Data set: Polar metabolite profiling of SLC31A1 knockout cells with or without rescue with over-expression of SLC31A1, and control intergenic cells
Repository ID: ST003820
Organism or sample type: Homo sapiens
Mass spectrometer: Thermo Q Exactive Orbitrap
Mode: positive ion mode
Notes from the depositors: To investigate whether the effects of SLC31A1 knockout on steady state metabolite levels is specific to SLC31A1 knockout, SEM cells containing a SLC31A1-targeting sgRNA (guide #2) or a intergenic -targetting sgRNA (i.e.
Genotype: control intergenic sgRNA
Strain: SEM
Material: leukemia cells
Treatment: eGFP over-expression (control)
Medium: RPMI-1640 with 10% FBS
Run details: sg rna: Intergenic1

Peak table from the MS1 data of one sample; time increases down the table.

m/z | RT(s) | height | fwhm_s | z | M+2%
223.119 | 10 | 6.1e5 | 9 | - | -
103.955 | 10 | 2.7e5 | 89 | - | -
251.125 | 10 | 2.3e5 | 7 | - | -
227.114 | 10 | 2.1e5 | 4 | - | -
260.114 | 10 | 2.1e5 | 9 | - | -
249.135 | 10 | 1.9e5 | 27 | - | -
233.140 | 10 | 1.8e5 | 6 | - | -
240.124 | 10 | 1.6e5 | 7 | - | -
233.915 | 16 | 4.8e5 | 36 | - | -
235.913 | 16 | 4.2e5 | 34 | - | -
119.082 | 22 | 1.5e6 | 9 | - | -
86.079 | 22 | 5.4e5 | 10 | - | -
76.039 | 22 | 1.9e5 | 16 | - | -
117.066 | 37 | 1.3e6 | 6 | - | -
102.066 | 37 | 7.4e5 | 27 | - | -
250.130 | 37 | 4.5e5 | 7 | - | -
236.114 | 37 | 4.5e5 | 6 | - | -
259.130 | 37 | 3.8e5 | 6 | - | -
221.103 | 37 | 3.7e5 | 7 | - | -
222.098 | 37 | 3.3e5 | 6 | - | -
103.050 | 37 | 3.2e5 | 7 | - | -
248.114 | 37 | 2.9e5 | 6 | - | -
212.114 | 37 | 2.8e5 | 4 | - | -
198.099 | 37 | 2.6e5 | 13 | - | -
186.087 | 37 | 2.4e5 | 7 | - | -
275.125 | 37 | 2.0e5 | 9 | - | -
91.050 | 37 | 1.5e5 | 18 | - | -
252.159 | 38 | 1.7e5 | 82 | - | -
355.340 | 38 | 1.7e5 | 28 | - | -
119.082 | 41 | 2.3e6 | 9 | - | -
153.113 | 41 | 1.6e6 | 6 | - | -
128.118 | 41 | 1.5e6 | 4 | - | -
87.092 | 41 | 1.4e6 | 6 | - | -
86.079 | 41 | 7.3e5 | 7 | - | -
86.084 | 41 | 4.8e5 | 10 | - | -
194.140 | 41 | 1.4e5 | 12 | - | -
376.319 | 46 | 1.7e5 | 80 | - | -
408.309 | 46 | 1.3e5 | 77 | - | -
220.119 | 49 | 8.1e5 | 9 | - | -
209.103 | 49 | 7.1e5 | 9 | - | -
247.130 | 49 | 3.4e5 | 7 | - | -
180.088 | 49 | 3.3e5 | 9 | - | -
245.115 | 49 | 3.2e5 | 7 | - | -
233.115 | 49 | 2.9e5 | 9 | - | -
222.135 | 49 | 2.7e5 | 9 | - | -
222.099 | 49 | 2.7e5 | 9 | - | -
235.130 | 49 | 2.6e5 | 10 | - | -
172.108 | 49 | 2.5e5 | 9 | - | -
263.125 | 49 | 1.9e5 | 9 | - | -
225.135 | 49 | 1.9e5 | 9 | - | -
264.146 | 49 | 1.6e5 | 7 | - | -
285.146 | 49 | 1.6e5 | 12 | - | -
209.140 | 49 | 1.6e5 | 16 | - | -
275.125 | 49 | 1.6e5 | 10 | - | -
155.101 | 49 | 1.5e5 | 25 | - | -
230.175 | 49 | 1.3e5 | 75 | - | -
197.103 | 50 | 7.7e5 | 10 | - | -
208.119 | 50 | 7.3e5 | 7 | - | -
211.119 | 50 | 5.7e5 | 7 | - | -
124.051 | 50 | 4.8e5 | 7 | - | -
234.135 | 50 | 4.7e5 | 9 | - | -
259.130 | 50 | 4.1e5 | 9 | - | -
236.114 | 50 | 4.0e5 | 10 | - | -
224.114 | 50 | 3.4e5 | 7 | - | -
219.124 | 50 | 3.3e5 | 9 | - | -
238.130 | 50 | 3.0e5 | 9 | - | -
171.088 | 50 | 3.0e5 | 7 | - | -
248.114 | 50 | 2.9e5 | 9 | - | -
185.103 | 50 | 2.8e5 | 10 | - | -
199.119 | 50 | 2.8e5 | 7 | - | -
250.130 | 50 | 2.8e5 | 15 | - | -
273.146 | 50 | 2.6e5 | 9 | - | -
235.119 | 50 | 2.6e5 | 7 | - | -
243.135 | 50 | 2.6e5 | 10 | - | -
221.114 | 50 | 2.6e5 | 7 | - | -
262.130 | 50 | 2.6e5 | 9 | - | -
210.098 | 50 | 2.5e5 | 12 | - | -
227.114 | 50 | 2.5e5 | 9 | - | -
271.130 | 50 | 2.5e5 | 10 | - | -
252.109 | 50 | 2.2e5 | 18 | - | -
237.135 | 50 | 2.1e5 | 13 | - | -
289.141 | 50 | 2.1e5 | 12 | - | -
277.141 | 50 | 1.9e5 | 12 | - | -
210.135 | 50 | 1.9e5 | 16 | - | -
226.130 | 50 | 1.7e5 | 7 | - | -
257.115 | 50 | 1.7e5 | 13 | - | -
186.087 | 50 | 1.7e5 | 15 | - | -
265.141 | 50 | 1.6e5 | 16 | - | -
276.146 | 50 | 1.5e5 | 7 | - | -
160.087 | 50 | 1.5e5 | 12 | - | -
200.103 | 50 | 1.5e5 | 12 | - | -
191.104 | 50 | 1.3e5 | 46 | - | -
173.117 | 52 | 1.4e5 | 82 | - | -
128.118 | 56 | 1.1e6 | 9 | - | -
194.140 | 56 | 2.5e5 | 12 | - | -
155.129 | 56 | 1.6e5 | 14 | - | -
127.106 | 56 | 1.5e5 | 40 | - | -
99.075 | 58 | 2.7e5 | 15 | - | -
194.118 | 59 | 4.1e5 | 48 | - | -
199.217 | 62 | 2.3e5 | 47 | - | -
